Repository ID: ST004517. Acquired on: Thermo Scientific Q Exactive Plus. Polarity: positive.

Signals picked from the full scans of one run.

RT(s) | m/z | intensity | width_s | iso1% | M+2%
779 | 529.3626 | 5.8e5 | 4 | 55 | -
779 | 424.3413 | 5.1e5 | 3 | - | -
779 | 507.3498 | 5.0e5 | 5 | 57 | -
779 | 328.3570 | 4.9e5 | 3 | - | -
780 | 87.2867 | 2.6e6 | 2 | - | -
780 | 247.1291 | 1.7e6 | 4 | 34 | -
780 | 616.4051 | 1.5e6 | 2 | 74 | -
780 | 447.2180 | 1.1e6 | 4 | - | -
780 | 839.5105 | 8.9e5 | 2 | - | -
780 | 398.3045 | 8.7e5 | 3 | - | -
780 | 321.2570 | 8.1e5 | 2 | - | -
780 | 600.3939 | 6.5e5 | 4 | - | -
780 | 181.1220 | 6.4e5 | 4 | - | -
780 | 189.1635 | 6.1e5 | 3 | - | -
780 | 382.0872 | 6.0e5 | 3 | - | -
780 | 135.1165 | 5.8e5 | 3 | - | -
780 | 485.3368 | 5.4e5 | 4 | 70 | -
780 | 547.3599 | 5.0e5 | 3 | - | -
780 | 95.0851 | 4.5e5 | 3 | - | -
781 | 118.0861 | 1.4e6 | 107 | - | -
781 | 450.3569 | 1.4e6 | 3 | - | -
781 | 657.4771 | 1.1e6 | 5 | 29 | -
781 | 91.0540 | 8.2e5 | 4 | - | -
781 | 540.3727 | 7.7e5 | 5 | 31 | -
781 | 243.2104 | 6.0e5 | 3 | - | -
781 | 679.4590 | 5.8e5 | 5 | 69 | -
781 | 215.1793 | 5.7e5 | 3 | - | -
781 | 105.0696 | 5.5e5 | 5 | - | -
781 | 175.1479 | 5.4e5 | 3 | - | -
781 | 229.1948 | 5.4e5 | 3 | - | -
781 | 466.3517 | 4.6e5 | 3 | - | -
781 | 195.1376 | 4.6e5 | 4 | - | -
781 | 683.4725 | 4.4e5 | 4 | 74 | -
781 | 829.6535 | 2.6e6 | 3 | 55 | -
781 | 138.9952 | 1.4e6 | 78 | - | -
781 | 437.3616 | 7.5e5 | 2 | - | -
781 | 569.3881 | 7.2e5 | 5 | 29 | -
781 | 459.3443 | 5.6e5 | 4 | - | -
781 | 591.3697 | 4.6e5 | 5 | - | -
781 | 365.3195 | 4.3e5 | 3 | - | -
782 | 416.3547 | 1.4e6 | 3 | - | -
782 | 286.3101 | 1.1e6 | 5 | - | -
782 | 526.3210 | 7.1e5 | 4 | - | -
782 | 353.3522 | 6.2e5 | 5 | - | -
782 | 390.3359 | 5.0e5 | 2 | - | -
783 | 462.3418 | 8.7e5 | 3 | - | -
783 | 617.4337 | 5.4e5 | 5 | 66 | -
784 | 498.3263 | 1.8e6 | 5 | 28 | -
784 | 478.2920 | 8.0e5 | 5 | 28 | -
784 | 595.4205 | 7.2e5 | 5 | 55 | -
785 | 110.5216 | 2.5e6 | 25 | - | -
785 | 411.3574 | 1.9e6 | 3 | 27 | -
785 | 356.3517 | 1.1e6 | 4 | 27 | -
785 | 573.4073 | 7.1e5 | 5 | 56 | -
785 | 287.6328 | 5.6e5 | 3 | - | -
785 | 299.2577 | 5.5e5 | 3 | - | -
785 | 542.3882 | 4.4e5 | 2 | - | -
786 | 366.2845 | 1.9e6 | 3 | - | -
786 | 355.2627 | 1.7e6 | 3 | 26 | -
786 | 410.3106 | 1.6e6 | 2 | - | -
786 | 454.3366 | 1.3e6 | 2 | - | -
786 | 551.3937 | 1.1e6 | 3 | 50 | -
786 | 439.3564 | 9.5e5 | 7 | 36 | -
786 | 408.3101 | 8.2e5 | 2 | - | -
786 | 322.2584 | 7.5e5 | 2 | - | -
786 | 444.3677 | 6.7e5 | 3 | - | -
786 | 199.1688 | 5.7e5 | 3 | - | -
787 | 529.3809 | 8.9e5 | 6 | 52 | -
788 | 400.3415 | 4.0e6 | 3 | - | -
788 | 402.3574 | 5.2e5 | 3 | - | -
788 | 507.3679 | 1.1e6 | 6 | 50 | -
789 | 144.9820 | 3.8e6 | 55 | - | -
789 | 600.4310 | 2.1e6 | 6 | 34 | 7
789 | 485.3550 | 1.2e6 | 5 | 43 | -
789 | 394.2772 | 1.0e6 | 2 | 27 | -
789 | 672.4884 | 9.9e5 | 6 | 38 | -
789 | 399.3578 | 7.5e5 | 3 | - | -
789 | 437.1931 | 5.2e5 | 4 | - | -
790 | 512.3420 | 2.8e6 | 5 | 28 | -
790 | 463.3419 | 1.0e6 | 6 | 45 | -
790 | 474.2481 | 5.0e5 | 5 | - | -
791 | 325.2371 | 7.3e5 | 3 | - | -
791 | 441.3288 | 6.2e5 | 5 | 52 | -
792 | 144.9821 | 3.8e6 | 4 | - | -
792 | 584.3997 | 8.9e5 | 5 | 32 | -
792 | 186.9808 | 4.5e5 | 96 | - | -
792 | 311.1673 | 1.2e6 | 3 | - | -
792 | 426.3571 | 1.0e6 | 4 | 30 | -
792 | 496.3387 | 9.6e5 | 3 | - | -
792 | 365.3200 | 8.1e5 | 3 | 28 | -
792 | 466.3518 | 7.0e5 | 3 | - | -
792 | 537.2863 | 5.5e5 | 4 | - | -
792 | 558.3839 | 5.1e5 | 4 | 68 | -
792 | 413.3044 | 4.9e5 | 3 | - | -
794 | 468.3681 | 1.1e6 | 3 | 32 | -
794 | 415.3204 | 8.1e5 | 3 | 32 | -
794 | 746.5247 | 5.5e5 | 9 | 43 | -
794 | 514.3582 | 5.1e5 | 4 | 54 | -
794 | 536.3710 | 4.8e5 | 4 | 73 | -
795 | 492.3447 | 4.8e5 | 5 | 58 | -
